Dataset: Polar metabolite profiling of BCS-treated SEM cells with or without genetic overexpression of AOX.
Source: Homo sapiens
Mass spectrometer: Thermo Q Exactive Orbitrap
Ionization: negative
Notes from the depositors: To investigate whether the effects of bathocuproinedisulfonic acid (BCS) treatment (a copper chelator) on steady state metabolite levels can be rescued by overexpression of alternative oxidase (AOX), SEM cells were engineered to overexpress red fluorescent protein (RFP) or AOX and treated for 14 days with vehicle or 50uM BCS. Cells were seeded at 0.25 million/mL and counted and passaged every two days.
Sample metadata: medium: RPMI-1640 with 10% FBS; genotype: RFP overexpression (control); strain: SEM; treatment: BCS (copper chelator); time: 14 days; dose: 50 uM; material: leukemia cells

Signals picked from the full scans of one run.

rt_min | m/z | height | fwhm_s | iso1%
9.93 | 257.981 | 6.1e5 | 4 | -
9.93 | 71.014 | 3.5e5 | 15 | -
9.93 | 566.980 | 2.8e5 | 6 | -
9.93 | 193.035 | 1.2e5 | 13 | -
9.93 | 259.984 | 1.2e5 | 4 | -
9.93 | 412.064 | 1.1e5 | 7 | -
9.93 | 570.998 | 1.1e5 | 3 | -
9.93 | 489.075 | 8.1e4 | 12 | -
9.93 | 197.913 | 7.4e4 | 10 | -
9.93 | 221.082 | 6.5e4 | 4 | -
9.93 | 319.040 | 6.3e4 | 12 | -
9.95 | 697.054 | 1.5e5 | 9 | 43
9.95 | 365.002 | 8.6e4 | 10 | -
9.98 | 115.040 | 3.8e5 | 63 | -
9.98 | 371.019 | 1.7e5 | 10 | -
9.98 | 546.098 | 1.4e5 | 13 | -
9.98 | 475.066 | 1.4e5 | 15 | -
9.98 | 408.059 | 1.0e5 | 13 | -
9.98 | 446.033 | 9.2e4 | 9 | -
9.98 | 248.983 | 8.1e4 | 12 | -
9.98 | 402.987 | 7.4e4 | 7 | -
9.98 | 100.986 | 7.2e4 | 15 | -
9.98 | 173.118 | 7.2e4 | 6 | -
9.98 | 528.039 | 6.3e4 | 13 | -
9.98 | 341.026 | 6.2e4 | 7 | -
9.98 | 190.950 | 6.1e4 | 6 | -
9.98 | 564.111 | 6.1e4 | 12 | -
9.98 | 406.008 | 6.0e4 | 4 | -
10.00 | 112.988 | 8.9e5 | 12 | -
10.00 | 431.076 | 2.5e5 | 17 | -
10.00 | 127.999 | 1.9e5 | 36 | -
10.00 | 335.042 | 6.1e4 | 6 | -
10.00 | 557.029 | 5.9e4 | 7 | -
10.03 | 390.036 | 9.1e5 | 18 | -
10.03 | 425.003 | 3.9e5 | 15 | -
10.03 | 218.031 | 3.2e5 | 51 | -
10.03 | 147.023 | 1.7e5 | 7 | -
10.03 | 487.099 | 1.7e5 | 9 | -
10.03 | 339.057 | 1.6e5 | 12 | -
10.03 | 96.977 | 1.3e5 | 171 | -
10.03 | 129.014 | 1.2e5 | 9 | -
10.03 | 100.012 | 1.1e5 | 30 | -
10.03 | 385.015 | 1.0e5 | 10 | -
10.03 | 323.015 | 8.4e4 | 9 | -
10.03 | 170.028 | 8.0e4 | 162 | -
10.03 | 208.046 | 7.3e4 | 7 | -
10.03 | 157.014 | 6.9e4 | 10 | -
10.03 | 423.058 | 6.4e4 | 9 | -
10.03 | 153.092 | 6.3e4 | 9 | -
10.03 | 599.021 | 6.2e4 | 7 | -
10.03 | 178.992 | 6.2e4 | 7 | -
10.03 | 172.142 | 6.1e4 | 6 | -
10.03 | 147.021 | 6.1e4 | 7 | -
10.05 | 164.056 | 5.1e5 | 21 | -
10.05 | 166.044 | 1.5e5 | 28 | -
10.05 | 103.040 | 1.3e5 | 33 | -
10.05 | 191.090 | 8.4e4 | 20 | -
10.05 | 193.008 | 7.7e4 | 32 | -
10.05 | 93.001 | 7.4e4 | 31 | -
10.08 | 428.057 | 1.0e6 | 18 | -
10.08 | 210.033 | 5.4e5 | 21 | -
10.08 | 429.058 | 4.9e5 | 14 | 14
10.08 | 428.027 | 2.3e5 | 12 | -
10.08 | 366.057 | 1.6e5 | 11 | -
10.08 | 211.134 | 7.8e4 | 10 | -
10.08 | 221.082 | 7.5e4 | 3 | -
10.08 | 94.030 | 7.2e4 | 7 | -
10.08 | 448.004 | 6.4e4 | 6 | -
10.08 | 259.022 | 5.9e4 | 12 | -
10.08 | 617.033 | 5.8e4 | 10 | -
10.10 | 443.013 | 3.4e5 | 16 | -
10.10 | 346.047 | 2.3e5 | 11 | -
10.10 | 303.053 | 1.3e5 | 8 | -
10.10 | 520.990 | 1.1e5 | 15 | 36
10.10 | 294.049 | 4.4e5 | 11 | -
10.10 | 73.029 | 4.3e5 | 18 | -
10.10 | 149.034 | 3.0e5 | 15 | -
10.10 | 152.980 | 2.1e5 | 23 | -
10.10 | 323.029 | 1.6e5 | 9 | 18
10.10 | 584.124 | 1.2e5 | 14 | -
10.10 | 381.013 | 9.7e4 | 8 | -
10.10 | 362.041 | 8.7e4 | 6 | -
10.10 | 184.961 | 7.4e4 | 12 | -
10.10 | 173.026 | 7.1e4 | 6 | -
10.10 | 442.053 | 5.9e4 | 14 | -
10.13 | 145.014 | 1.1e6 | 30 | -
10.13 | 427.027 | 5.9e5 | 12 | -
10.13 | 364.057 | 3.8e5 | 11 | -
10.13 | 193.024 | 3.8e5 | 22 | -
10.13 | 130.998 | 2.5e5 | 23 | -
10.13 | 346.056 | 1.7e5 | 12 | -
10.13 | 343.029 | 1.7e5 | 18 | -
10.13 | 331.048 | 1.2e5 | 6 | -
10.13 | 361.039 | 1.2e5 | 17 | -
10.13 | 447.992 | 1.0e5 | 12 | -
10.13 | 313.044 | 9.8e4 | 11 | -
10.13 | 466.001 | 8.9e4 | 9 | -
10.13 | 216.020 | 7.5e4 | 13 | -
10.13 | 189.052 | 7.3e4 | 45 | -
10.13 | 505.030 | 6.4e4 | 14 | -
10.13 | 81.046 | 6.3e4 | 9 | -
10.13 | 265.056 | 6.0e4 | 9 | -
10.15 | 423.039 | 3.4e5 | 18 | -
10.15 | 441.049 | 2.5e5 | 15 | -
10.15 | 461.023 | 1.1e5 | 15 | -
10.15 | 486.076 | 7.0e4 | 9 | -
10.15 | 444.016 | 6.1e4 | 12 | -
10.15 | 302.533 | 3.2e5 | 9 | -
10.15 | 217.016 | 2.2e5 | 21 | -
10.15 | 211.034 | 1.4e5 | 21 | -
10.15 | 381.542 | 1.3e5 | 5 | -
10.15 | 481.039 | 1.3e5 | 14 | 36
10.15 | 129.014 | 1.2e5 | 15 | -
10.15 | 147.077 | 1.1e5 | 15 | -
10.15 | 640.032 | 1.1e5 | 11 | -
10.15 | 566.113 | 1.1e5 | 12 | -
10.15 | 487.020 | 1.0e5 | 16 | -
10.15 | 169.016 | 9.1e4 | 59 | -
10.15 | 379.030 | 9.0e4 | 20 | -
10.15 | 146.981 | 8.9e4 | 6 | -
10.15 | 191.008 | 7.9e4 | 12 | -
10.15 | 163.113 | 7.9e4 | 56 | -
10.15 | 454.571 | 7.3e4 | 9 | -
10.15 | 193.035 | 6.3e4 | 8 | -
10.15 | 225.025 | 6.1e4 | 5 | -
10.18 | 424.042 | 3.9e5 | 26 | -
10.18 | 248.973 | 3.6e5 | 166 | -
10.18 | 426.956 | 2.9e5 | 21 | 20
10.18 | 405.029 | 2.0e5 | 19 | -
10.18 | 88.012 | 2.0e5 | 21 | -
10.18 | 147.025 | 1.3e5 | 6 | -
10.18 | 191.012 | 1.2e5 | 11 | -
10.18 | 303.035 | 1.2e5 | 9 | -
10.18 | 377.017 | 1.1e5 | 25 | -
10.18 | 251.017 | 7.9e4 | 15 | -
10.20 | 613.143 | 3.2e5 | 11 | -
10.20 | 258.038 | 2.0e5 | 8 | -
10.20 | 175.017 | 1.9e5 | 8 | -
10.20 | 361.018 | 1.2e5 | 9 | -
10.20 | 123.015 | 5.9e4 | 21 | -
10.23 | 112.988 | 7.6e5 | 15 | -
10.23 | 341.073 | 4.2e5 | 33 | -
10.23 | 281.028 | 1.5e5 | 15 | -
10.23 | 294.993 | 1.3e5 | 17 | -
10.23 | 253.050 | 1.1e5 | 9 | -
10.23 | 313.004 | 9.1e4 | 12 | -
10.23 | 614.146 | 7.5e4 | 9 | 27
10.23 | 448.003 | 6.3e4 | 6 | -
10.23 | 628.059 | 6.2e4 | 12 | -
10.23 | 125.097 | 6.1e4 | 6 | -
10.27 | 406.031 | 2.5e5 | 30 | -
10.28 | 245.971 | 1.4e6 | 14 | -
10.28 | 425.038 | 1.2e6 | 28 | 12
10.28 | 408.031 | 1.6e5 | 12 | -
10.28 | 440.998 | 7.7e4 | 8 | -
10.28 | 247.967 | 7.5e4 | 8 | -
10.28 | 155.108 | 6.4e4 | 32 | -
10.28 | 100.986 | 6.4e4 | 52 | -
10.30 | 257.981 | 2.2e5 | 3 | 15
10.30 | 95.980 | 1.8e5 | 170 | -
10.30 | 197.977 | 1.7e5 | 12 | -
10.30 | 247.030 | 1.5e5 | 11 | -
10.30 | 246.975 | 1.2e5 | 12 | -
10.30 | 424.025 | 8.5e4 | 9 | -
10.30 | 173.045 | 5.9e4 | 15 | -
10.32 | 407.027 | 9.3e5 | 18 | -
10.33 | 423.022 | 6.0e5 | 9 | -
10.33 | 164.028 | 2.4e5 | 9 | -
10.33 | 755.079 | 2.0e5 | 12 | 36
10.33 | 415.036 | 1.4e5 | 8 | -
10.33 | 421.024 | 1.1e5 | 9 | -
10.33 | 166.014 | 8.1e4 | 36 | -
10.33 | 154.981 | 7.7e4 | 14 | -
10.33 | 130.051 | 7.5e4 | 27 | -
10.33 | 377.034 | 6.8e4 | 9 | -
10.33 | 417.052 | 6.6e4 | 11 | -
10.35 | 365.009 | 7.0e4 | 13 | -
10.36 | 143.108 | 9.0e5 | 14 | -
10.36 | 228.996 | 2.9e5 | 12 | -
10.36 | 175.032 | 1.7e5 | 18 | -
10.36 | 437.019 | 1.5e5 | 9 | 10
10.36 | 146.018 | 1.2e5 | 15 | -
10.36 | 459.001 | 9.5e4 | 6 | -
10.36 | 197.914 | 8.5e4 | 14 | -
10.36 | 76.012 | 6.7e4 | 14 | -
10.36 | 112.999 | 6.6e4 | 18 | -
10.36 | 211.134 | 6.4e4 | 26 | -
10.36 | 200.974 | 6.0e4 | 11 | -
10.36 | 142.051 | 5.8e4 | 29 | -
10.36 | 109.041 | 5.8e4 | 24 | -
10.38 | 208.018 | 2.4e5 | 11 | -
10.38 | 422.026 | 1.7e5 | 9 | -
10.38 | 175.032 | 1.5e5 | 9 | -
10.38 | 399.044 | 9.3e4 | 10 | -
10.38 | 96.009 | 8.5e4 | 32 | -
10.38 | 155.071 | 8.0e4 | 56 | -
10.38 | 197.007 | 7.3e4 | 14 | -
10.41 | 135.971 | 6.6e4 | 17 | -
10.43 | 347.040 | 3.5e5 | 12 | 13
10.43 | 151.040 | 2.4e5 | 118 | -
10.43 | 366.068 | 1.6e5 | 27 | -
10.43 | 169.087 | 1.5e5 | 168 | -
10.43 | 231.027 | 1.1e5 | 9 | -
10.43 | 172.958 | 1.1e5 | 55 | -
10.46 | 187.061 | 7.0e4 | 26 | -
10.46 | 228.205 | 6.5e4 | 20 | -
10.48 | 121.029 | 9.1e5 | 220 | -
10.48 | 112.988 | 5.1e5 | 14 | -
10.48 | 78.959 | 2.2e5 | 9 | -
10.48 | 211.097 | 6.0e4 | 27 | -
10.51 | 103.004 | 2.6e5 | 14 | -
10.51 | 294.083 | 1.8e5 | 26 | -
10.51 | 229.012 | 8.6e4 | 8 | -
10.51 | 153.092 | 7.7e4 | 23 | -
10.51 | 102.019 | 7.4e4 | 26 | -
10.51 | 149.045 | 6.9e4 | 46 | -
10.51 | 111.045 | 6.9e4 | 29 | -
10.51 | 116.080 | 6.4e4 | 23 | -
10.53 | 373.039 | 7.7e4 | 6 | -
10.53 | 197.977 | 2.1e5 | 29 | -
10.53 | 133.087 | 9.7e4 | 74 | -
10.53 | 338.026 | 7.3e4 | 11 | -
10.53 | 197.999 | 7.3e4 | 15 | -
10.56 | 175.017 | 2.1e5 | 15 | -
10.56 | 86.025 | 1.6e5 | 14 | -
10.56 | 174.963 | 1.1e5 | 9 | -
10.56 | 339.057 | 1.1e5 | 14 | -
10.56 | 197.913 | 8.7e4 | 11 | -
10.56 | 172.142 | 6.2e4 | 35 | -
10.58 | 261.109 | 1.2e5 | 9 | -
10.58 | 375.038 | 4.7e5 | 11 | 14
10.58 | 359.043 | 4.5e5 | 9 | 17
10.58 | 172.025 | 3.1e5 | 12 | -
10.58 | 393.048 | 2.6e5 | 12 | -
10.58 | 175.033 | 1.8e5 | 20 | -
10.58 | 175.019 | 1.7e5 | 9 | -
10.58 | 323.062 | 1.6e5 | 18 | 6
10.58 | 358.046 | 1.3e5 | 9 | -
10.58 | 360.026 | 1.1e5 | 8 | -
10.58 | 374.041 | 1.1e5 | 12 | -
10.58 | 265.020 | 9.7e4 | 10 | -
10.58 | 278.998 | 9.5e4 | 11 | -
10.58 | 348.058 | 7.9e4 | 9 | 25
10.58 | 178.992 | 7.8e4 | 26 | -
10.58 | 337.041 | 6.5e4 | 10 | -
10.58 | 145.123 | 6.3e4 | 24 | -
10.60 | 361.022 | 4.7e5 | 8 | 15
10.60 | 351.057 | 2.8e5 | 9 | 19
10.61 | 333.059 | 1.1e6 | 8 | 15
10.61 | 127.004 | 5.8e5 | 49 | -
10.61 | 201.004 | 5.1e5 | 18 | 8
10.61 | 365.036 | 4.3e5 | 20 | -
10.61 | 177.004 | 2.3e5 | 11 | -
10.61 | 349.041 | 1.7e5 | 12 | -
10.61 | 395.027 | 1.1e5 | 9 | -
10.61 | 229.035 | 7.7e4 | 11 | -
10.61 | 260.025 | 7.6e4 | 9 | -
10.61 | 392.052 | 7.5e4 | 9 | -
10.61 | 259.970 | 7.4e4 | 11 | -
10.61 | 390.981 | 6.7e4 | 15 | -
10.61 | 136.994 | 6.7e4 | 38 | -
10.61 | 253.002 | 6.5e4 | 11 | -
10.61 | 125.061 | 5.8e4 | 11 | -
10.63 | 259.022 | 8.6e5 | 11 | -
10.63 | 309.046 | 3.2e5 | 15 | -
10.63 | 78.959 | 3.0e5 | 12 | -
10.63 | 174.017 | 1.5e5 | 20 | -
10.63 | 177.040 | 9.7e4 | 20 | -
10.63 | 221.060 | 8.4e4 | 11 | -
10.63 | 193.035 | 6.8e4 | 11 | -
10.63 | 206.030 | 6.6e4 | 14 | -
10.63 | 408.047 | 6.1e4 | 9 | -
10.65 | 285.018 | 1.2e5 | 9 | -
10.65 | 362.077 | 6.2e4 | 9 | -
10.65 | 378.073 | 5.9e4 | 9 | -
10.66 | 395.064 | 1.0e6 | 8 | -
10.66 | 320.067 | 6.0e5 | 6 | -
10.66 | 365.054 | 4.7e5 | 8 | -
10.66 | 359.119 | 4.3e5 | 8 | 11
10.66 | 397.080 | 4.1e5 | 8 | 15
10.66 | 277.033 | 4.0e5 | 9 | 9
10.66 | 201.038 | 3.6e5 | 11 | -
10.66 | 379.069 | 3.3e5 | 9 | -
10.66 | 299.015 | 3.0e5 | 11 | -
10.66 | 363.074 | 2.8e5 | 9 | 13
10.66 | 182.964 | 2.2e5 | 146 | -
10.66 | 216.928 | 2.0e5 | 12 | -
10.66 | 283.030 | 2.0e5 | 11 | -
10.66 | 215.033 | 1.6e5 | 11 | -
10.66 | 366.108 | 1.3e5 | 7 | -
10.66 | 396.083 | 1.2e5 | 8 | -
10.66 | 159.030 | 1.1e5 | 12 | -
10.66 | 364.057 | 1.1e5 | 8 | -
10.66 | 235.013 | 7.8e4 | 12 | -
10.66 | 237.989 | 7.4e4 | 12 | -
10.66 | 205.052 | 6.9e4 | 11 | -
10.66 | 219.036 | 6.9e4 | 14 | -
10.66 | 137.940 | 6.7e4 | 49 | -
10.66 | 198.918 | 6.7e4 | 9 | -
10.66 | 221.012 | 6.7e4 | 6 | -
10.66 | 284.022 | 6.7e4 | 6 | -
10.68 | 367.105 | 3.8e5 | 8 | 16
10.68 | 239.077 | 3.1e5 | 10 | 15
10.68 | 225.061 | 8.8e4 | 11 | -
10.68 | 362.995 | 7.9e4 | 11 | -
10.69 | 143.108 | 8.0e5 | 14 | -
10.69 | 275.021 | 6.9e5 | 6 | 10
10.69 | 349.022 | 6.4e5 | 14 | -
10.69 | 351.038 | 5.1e5 | 8 | 10
10.69 | 333.027 | 4.9e5 | 8 | 10
10.69 | 394.068 | 2.6e5 | 9 | -
10.69 | 236.988 | 2.5e5 | 9 | -
10.69 | 174.947 | 2.1e5 | 11 | -
10.69 | 125.024 | 2.0e5 | 14 | -
10.69 | 274.025 | 1.8e5 | 5 | -
10.69 | 194.946 | 1.7e5 | 12 | -
10.69 | 396.068 | 1.6e5 | 7 | -
10.69 | 319.011 | 1.6e5 | 9 | -
10.69 | 141.019 | 1.6e5 | 11 | -
10.69 | 176.936 | 1.5e5 | 14 | -
10.69 | 314.965 | 1.4e5 | 7 | -
10.69 | 170.994 | 1.4e5 | 9 | -
10.69 | 314.905 | 1.2e5 | 9 | -
10.69 | 332.030 | 1.2e5 | 9 | -
10.69 | 308.992 | 1.1e5 | 3 | -
10.69 | 116.035 | 1.0e5 | 58 | -
10.69 | 350.042 | 1.0e5 | 9 | -
10.69 | 315.016 | 1.0e5 | 7 | -
10.69 | 254.913 | 9.6e4 | 10 | -
10.69 | 399.041 | 7.9e4 | 6 | -
10.69 | 184.961 | 7.6e4 | 33 | -
10.69 | 166.014 | 7.6e4 | 23 | -
10.69 | 164.028 | 7.5e4 | 12 | -
10.69 | 179.120 | 7.5e4 | 9 | -
10.69 | 366.040 | 7.3e4 | 13 | -
10.69 | 386.969 | 7.2e4 | 3 | -
10.69 | 167.038 | 7.1e4 | 17 | -
10.69 | 463.073 | 6.6e4 | 11 | -
10.69 | 318.015 | 5.9e4 | 6 | -
10.70 | 316.036 | 3.7e5 | 10 | -
10.71 | 71.014 | 3.3e5 | 35 | -
10.71 | 197.994 | 2.0e5 | 68 | -
10.71 | 133.018 | 2.0e5 | 9 | -
10.71 | 273.073 | 1.7e5 | 9 | -
10.71 | 177.092 | 1.4e5 | 170 | -
10.71 | 179.062 | 1.4e5 | 11 | -
10.71 | 307.031 | 1.2e5 | 9 | -
10.71 | 345.058 | 8.6e4 | 11 | -
10.71 | 303.036 | 8.3e4 | 14 | -
10.71 | 270.986 | 6.7e4 | 6 | -
10.71 | 189.004 | 6.6e4 | 20 | -
10.74 | 213.149 | 7.2e4 | 68 | -
10.74 | 275.040 | 6.9e4 | 9 | -
10.74 | 130.051 | 6.3e4 | 18 | -
10.74 | 235.991 | 6.0e4 | 11 | -
10.74 | 259.045 | 5.8e4 | 12 | -
10.76 | 168.991 | 1.1e6 | 9 | -
10.76 | 152.989 | 5.0e5 | 8 | -
10.76 | 101.061 | 3.2e5 | 101 | -
10.76 | 88.988 | 2.5e5 | 30 | -
10.76 | 294.983 | 8.7e4 | 17 | -
10.76 | 321.047 | 7.6e4 | 17 | -
10.79 | 390.036 | 3.8e5 | 4 | -
10.79 | 380.064 | 3.2e5 | 11 | 10
10.79 | 197.977 | 2.2e5 | 17 | -
10.79 | 351.057 | 1.9e5 | 4 | -
10.79 | 175.017 | 1.5e5 | 6 | -
10.79 | 288.917 | 1.4e5 | 61 | -
10.79 | 348.025 | 1.4e5 | 15 | -
10.79 | 345.023 | 1.3e5 | 8 | -
10.79 | 389.017 | 1.1e5 | 6 | -
10.79 | 173.118 | 9.0e4 | 53 | -
10.79 | 197.913 | 8.8e4 | 24 | -
10.79 | 564.964 | 8.5e4 | 6 | -
10.79 | 265.020 | 7.9e4 | 5 | -
10.79 | 246.968 | 7.6e4 | 5 | -
10.79 | 143.035 | 6.9e4 | 12 | -
10.79 | 174.964 | 6.6e4 | 6 | -
10.81 | 407.027 | 6.0e5 | 8 | 17
10.81 | 99.009 | 7.4e5 | 8 | -
10.81 | 136.033 | 7.2e5 | 6 | -
10.81 | 112.988 | 5.5e5 | 15 | -
10.81 | 106.996 | 4.2e5 | 81 | -
10.81 | 406.031 | 1.9e5 | 7 | -
10.81 | 393.012 | 1.8e5 | 8 | 21
10.81 | 446.056 | 1.1e5 | 8 | 22
10.81 | 388.966 | 6.6e4 | 6 | -
10.81 | 249.061 | 6.6e4 | 9 | -
10.84 | 89.024 | 1.1e6 | 50 | -
10.84 | 445.053 | 8.5e5 | 9 | -
10.84 | 425.038 | 4.7e5 | 6 | -
10.84 | 377.013 | 3.9e5 | 8 | 12
10.84 | 326.974 | 1.7e5 | 9 | -
10.84 | 328.937 | 8.7e4 | 8 | -
10.84 | 348.956 | 8.0e4 | 7 | -
10.86 | 197.996 | 2.1e5 | 62 | -
10.86 | 310.988 | 1.5e5 | 33 | -
10.86 | 519.036 | 9.1e4 | 6 | -
10.86 | 135.045 | 8.5e4 | 64 | -
10.86 | 93.001 | 7.9e4 | 43 | -
